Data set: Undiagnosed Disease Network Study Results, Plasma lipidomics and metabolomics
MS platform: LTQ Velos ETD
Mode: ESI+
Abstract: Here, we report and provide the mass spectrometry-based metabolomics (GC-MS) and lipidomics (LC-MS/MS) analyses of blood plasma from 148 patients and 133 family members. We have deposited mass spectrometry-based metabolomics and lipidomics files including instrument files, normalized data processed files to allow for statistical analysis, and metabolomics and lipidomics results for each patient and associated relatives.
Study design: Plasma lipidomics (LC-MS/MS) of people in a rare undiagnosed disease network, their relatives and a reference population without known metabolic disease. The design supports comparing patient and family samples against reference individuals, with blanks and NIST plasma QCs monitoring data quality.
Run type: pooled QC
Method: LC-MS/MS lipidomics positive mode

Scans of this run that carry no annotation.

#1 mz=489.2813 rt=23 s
# Mass,Intensity
359.2446,16
401.2288,12
413.3003,13
429.2769,18
431.3289,15
445.2915,10
454.3010,23
471.1128,92
472.2590,78
480.8056,100

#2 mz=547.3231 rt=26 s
# Mass,Intensity
417.2360,43
449.1344,32
459.2228,20
487.3023,28
489.4118,20
503.5410,18
512.3239,34
528.7253,65
529.4813,100
530.3849,73

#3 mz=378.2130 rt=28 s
# Mass,Intensity
99.0768,55
101.0362,20
115.0472,33
123.1432,24
141.1430,34
157.1017,57
248.0832,24
343.1681,22
360.1591,75
361.1244,100

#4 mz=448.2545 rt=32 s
# Mass,Intensity
99.0421,15
113.1311,16
123.1236,16
157.0573,17
169.1843,21
318.1897,33
371.1673,15
413.3091,33
430.4065,31
431.2332,100

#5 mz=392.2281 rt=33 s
# Mass,Intensity
99.0604,22
113.0854,19
115.0949,10
123.1149,10
157.1320,26
329.2576,13
357.1885,33
374.2691,46
375.1839,100
384.3684,12

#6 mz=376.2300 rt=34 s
# Mass,Intensity
99.0473,28
113.0442,7
115.0626,7
123.1046,7
157.0321,46
169.1253,7
299.1796,7
341.2228,41
358.3873,20
359.2019,100

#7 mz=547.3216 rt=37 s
# Mass,Intensity
417.2715,50
449.0634,18
459.3659,16
487.2859,30
489.2860,25
503.2648,19
512.2883,30
528.4921,33
529.3447,100
530.3040,67

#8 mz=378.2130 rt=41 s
# Mass,Intensity
97.0941,40
99.0796,63
113.1265,36
115.1000,42
141.1182,30
157.0165,45
343.1320,37
360.2299,71
361.1603,85
378.2129,100

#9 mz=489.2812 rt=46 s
# Mass,Intensity
359.2735,15
391.0164,13
401.3148,15
429.1879,16
431.2925,11
445.3171,12
454.2802,12
471.2836,74
472.3604,74
480.8152,100

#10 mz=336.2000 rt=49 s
# Mass,Intensity
97.0347,12
101.0508,9
123.0969,7
276.1662,18
278.2126,7
300.2350,10
301.1342,9
318.1425,65
319.2105,43
336.1977,100

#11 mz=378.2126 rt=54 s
# Mass,Intensity
97.1286,38
98.9891,56
113.0214,30
115.0842,47
123.0340,24
157.0593,60
248.1371,26
343.2131,25
360.1847,75
361.2842,100

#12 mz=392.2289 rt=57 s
# Mass,Intensity
97.0280,22
99.0740,19
113.0938,20
115.0290,11
157.1335,18
329.2043,14
341.1823,11
357.1785,30
374.1464,59
375.1737,100

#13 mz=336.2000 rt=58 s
# Mass,Intensity
95.1278,7
99.1318,7
101.0873,11
123.1399,9
248.2395,7
276.2687,12
290.3549,8
300.3044,9
318.2092,100
319.0743,47

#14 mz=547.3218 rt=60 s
# Mass,Intensity
417.2815,28
449.1303,17
487.3718,18
489.2911,20
503.2234,12
512.3471,15
528.7256,33
529.4382,66
530.3776,53
547.3149,100

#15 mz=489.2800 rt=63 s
# Mass,Intensity
123.1476,10
359.2249,14
391.1497,12
401.2552,18
429.2326,26
444.9287,15
454.2078,21
471.3198,100
472.3333,82
480.8160,99

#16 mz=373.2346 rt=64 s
# Mass,Intensity
99.0965,4
111.1399,3
169.1231,6
185.1897,4
297.1744,15
311.1695,4
329.2733,5
339.1234,21
356.3938,17
357.1774,100

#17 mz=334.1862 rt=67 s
# Mass,Intensity
99.0101,24
101.0364,32
113.0895,23
115.0331,25
157.0804,16
169.0562,27
171.1936,35
299.1905,22
316.3247,57
317.1912,100

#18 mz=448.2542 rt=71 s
# Mass,Intensity
97.1162,15
99.0977,16
113.0044,15
115.0926,18
157.0341,19
169.0598,31
318.1454,33
413.2637,33
430.4258,34
431.2245,100

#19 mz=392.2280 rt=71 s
# Mass,Intensity
97.0166,14
99.0265,26
113.1002,20
115.0308,13
157.0318,22
169.1207,10
329.2289,10
357.2516,33
374.2390,47
375.2191,100

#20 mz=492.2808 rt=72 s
# Mass,Intensity
111.1074,12
113.0292,14
123.0950,18
157.0363,17
362.1958,29
432.2408,24
457.3521,41
474.3353,100
475.2181,84
492.2768,95

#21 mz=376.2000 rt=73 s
# Mass,Intensity
99.0313,33
113.1324,8
115.1247,6
141.1757,7
157.0631,46
169.1180,8
299.1253,8
341.2289,33
358.3602,22
359.1850,100

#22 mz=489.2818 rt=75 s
# Mass,Intensity
359.1104,12
369.0334,13
401.2253,13
429.2458,11
431.2221,11
453.2528,15
454.2066,13
471.1331,69
472.1758,87
480.7774,100

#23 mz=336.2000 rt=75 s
# Mass,Intensity
96.9172,38
97.0646,100
99.0439,46
115.0759,63
123.0805,83
124.0854,56
138.0932,43
266.9886,38
318.2053,91

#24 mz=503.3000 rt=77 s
# Mass,Intensity
373.2666,15
404.9838,12
415.2224,20
429.2425,11
443.2657,25
445.3870,14
467.5456,14
468.2449,21
485.2156,91
486.3053,100

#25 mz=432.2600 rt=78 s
# Mass,Intensity
97.0967,4
113.0825,3
123.0648,4
153.1593,3
157.0950,3
355.1462,5
381.2526,4
397.2453,12
414.1394,9
415.2509,100

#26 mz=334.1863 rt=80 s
# Mass,Intensity
99.1333,27
109.1280,26
113.0915,29
149.1501,33
167.1166,30
169.1935,35
171.1862,32
215.1247,27
316.2195,65
317.1910,100

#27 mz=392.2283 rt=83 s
# Mass,Intensity
97.0629,19
99.0377,28
109.1112,10
113.1464,24
149.0321,10
157.0463,26
357.1806,41
373.2685,11
374.3578,69
375.2794,100

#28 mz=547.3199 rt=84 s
# Mass,Intensity
417.2197,50
449.2168,38
459.2775,39
487.2970,33
501.4025,24
503.3966,24
512.3099,34
528.6694,60
529.4615,93
530.3160,100

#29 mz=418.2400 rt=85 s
# Mass,Intensity
99.0427,6
113.1341,6
123.0996,6
157.1977,6
341.1439,13
355.1846,6
373.2136,5
383.1819,24
400.3344,22
401.2095,100

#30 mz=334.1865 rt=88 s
# Mass,Intensity
97.0820,25
99.0462,20
101.0645,27
149.0754,15
157.0651,10
169.1350,20
171.1545,18
299.1537,22
316.3318,36
317.2781,100

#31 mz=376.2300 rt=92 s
# Mass,Intensity
97.0608,9
99.0237,41
113.1421,10
115.1514,6
157.0345,48
169.0952,6
299.1344,7
341.1790,34
358.2790,13
359.1461,100

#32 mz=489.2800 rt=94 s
# Mass,Intensity
359.2308,15
391.1497,9
401.3461,13
429.1051,25
431.3430,13
445.3830,14
454.3056,10
471.2471,69
472.2313,55
480.8783,100

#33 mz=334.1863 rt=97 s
# Mass,Intensity
97.0022,18
99.0925,17
101.1194,25
113.1026,21
115.0776,18
157.0706,20
169.1110,30
171.1839,25
316.2438,45
317.1897,100

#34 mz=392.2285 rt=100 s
# Mass,Intensity
97.0269,14
99.0258,26
113.1186,24
115.1148,12
157.1104,21
169.1688,9
332.1893,12
357.2255,34
374.1742,47
375.1589,100

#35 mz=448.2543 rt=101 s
# Mass,Intensity
99.0023,14
115.0181,16
123.0591,13
157.1110,14
169.0594,26
318.1822,32
371.1594,11
413.2056,33
430.4379,33
431.2069,100

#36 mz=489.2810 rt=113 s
# Mass,Intensity
359.1905,11
401.1840,10
429.0733,15
431.2969,12
445.1541,11
454.3824,12
471.2981,72
472.2657,53
480.8311,77
489.2792,100

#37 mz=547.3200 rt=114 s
# Mass,Intensity
357.1418,13
417.3028,38
449.2441,17
487.2169,29
489.3492,19
503.2637,20
512.3873,26
529.1185,100
530.2563,79
536.3798,12

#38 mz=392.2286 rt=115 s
# Mass,Intensity
97.0576,20
99.0642,26
113.0756,27
157.0182,26
332.2794,13
341.2492,12
357.1259,55
373.2750,11
374.2734,65
375.2029,100

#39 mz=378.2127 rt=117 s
# Mass,Intensity
97.0884,41
98.9488,57
115.0497,34
141.1512,36
157.0804,48
248.0967,30
343.1274,27
360.2622,49
361.2346,77
378.2077,100

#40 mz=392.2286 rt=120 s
# Mass,Intensity
97.0857,17
99.0303,30
111.1456,12
113.0309,24
115.0532,12
157.0193,35
329.2204,15
357.1460,41
374.2727,56
375.1497,100

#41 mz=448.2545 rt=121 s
# Mass,Intensity
99.0346,13
109.0174,15
113.0812,13
157.0030,15
169.0452,28
318.2080,23
413.2709,31
430.3592,30
431.1854,100
448.2567,28

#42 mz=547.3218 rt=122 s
# Mass,Intensity
417.2895,51
449.0618,19
459.2230,31
487.2564,30
489.3361,24
512.2584,24
528.5334,25
529.3524,100
530.2639,81
538.5355,21

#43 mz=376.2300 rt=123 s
# Mass,Intensity
97.1211,9
99.0463,34
113.0253,7
123.1519,7
157.0218,50
169.1755,7
299.2099,7
341.2141,41
358.3951,23
359.1577,100

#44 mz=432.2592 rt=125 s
# Mass,Intensity
99.0178,4
111.0751,3
113.0649,3
123.1578,3
302.2827,3
355.2109,5
381.2261,4
397.1373,14
414.3640,10
415.2532,100

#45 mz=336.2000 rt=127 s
# Mass,Intensity
97.0644,72
99.0439,42
101.0597,35
121.9618,31
123.0800,40
131.0696,45
138.0925,54
164.1058,30
180.8981,31
318.2060,100

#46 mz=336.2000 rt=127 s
# Mass,Intensity
97.1202,12
101.1033,13
113.0820,12
115.1342,14
276.0601,18
292.0837,19
300.2220,12
301.1822,13
318.1983,100
319.1445,68

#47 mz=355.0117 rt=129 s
# Mass,Intensity
239.1108,7
247.1526,16
293.0621,52
295.0055,47
308.9771,100
310.0858,4
311.0617,10
336.9972,67
338.0323,3

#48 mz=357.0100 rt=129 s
# Mass,Intensity
143.0817,2
247.0928,11
252.9976,2
267.0133,3
295.0096,2
296.9875,18
311.0031,16
313.0187,2
338.9980,2
357.0091,100

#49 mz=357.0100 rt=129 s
# Mass,Intensity
247.1721,12
267.1353,6
295.1102,44
296.9890,63
310.1356,13
311.0669,100
312.1429,16
313.1299,12
339.0516,74
340.1460,7

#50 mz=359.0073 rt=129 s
# Mass,Intensity
296.9883,38
298.0337,11
298.9480,50
312.0003,16
313.0024,100
314.0760,11
315.0353,11
339.9833,12
341.0053,74
342.0869,11

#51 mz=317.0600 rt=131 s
# Mass,Intensity
259.1944,4
271.0419,91
282.2120,5
289.0642,58
299.0543,100
300.0669,19

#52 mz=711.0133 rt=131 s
# Mass,Intensity
103.0388,1
247.0925,3
294.9906,3
296.9872,3
309.0060,3
311.0019,2
355.0121,100
356.0153,13
357.0092,89
711.0129,18

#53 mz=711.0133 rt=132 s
# Mass,Intensity
354.9764,100
356.0567,20
356.9856,82
357.9717,11
665.0452,33
678.0272,9
679.2076,11
692.1777,9
693.3067,78
694.4047,18

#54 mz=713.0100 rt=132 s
# Mass,Intensity
247.0926,1
309.0049,1
311.0009,2
355.0121,100
356.0151,12
357.0091,79
358.0111,22
359.0079,84
667.0087,3
713.0120,49

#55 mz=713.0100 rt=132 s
# Mass,Intensity
355.0409,100
356.1072,16
357.0180,80
358.0189,20
359.0105,77
666.2321,14
667.1663,54
681.3840,13
694.3066,16
695.2796,59

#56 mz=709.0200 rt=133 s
# Mass,Intensity
354.9775,100
579.3159,7
608.2094,6
609.1876,10
662.9907,33
676.1731,30
677.1686,39
690.3768,9
691.2446,38
692.2559,9

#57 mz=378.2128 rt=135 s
# Mass,Intensity
97.0423,31
99.0756,52
114.9614,32
156.9228,32
248.1334,25
332.1730,27
333.0674,47
343.2061,26
360.2663,73
361.1693,100

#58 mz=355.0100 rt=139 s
# Mass,Intensity
267.2335,19
293.1924,13
295.1205,24
297.1377,8
309.0911,38
311.0528,11
319.3071,13
323.1813,15
336.2591,11
337.2238,100

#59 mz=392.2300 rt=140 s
# Mass,Intensity
97.0969,12
99.0481,17
113.0700,20
115.1094,13
157.0056,17
329.2606,12
356.0836,9
357.1542,32
374.3123,66
375.1617,100

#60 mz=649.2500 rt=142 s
# Mass,Intensity
231.1131,9
255.1129,9
283.1078,9
299.1396,100
301.1187,34
319.1297,11
326.1267,10
513.2138,9
531.2232,10
649.2451,15
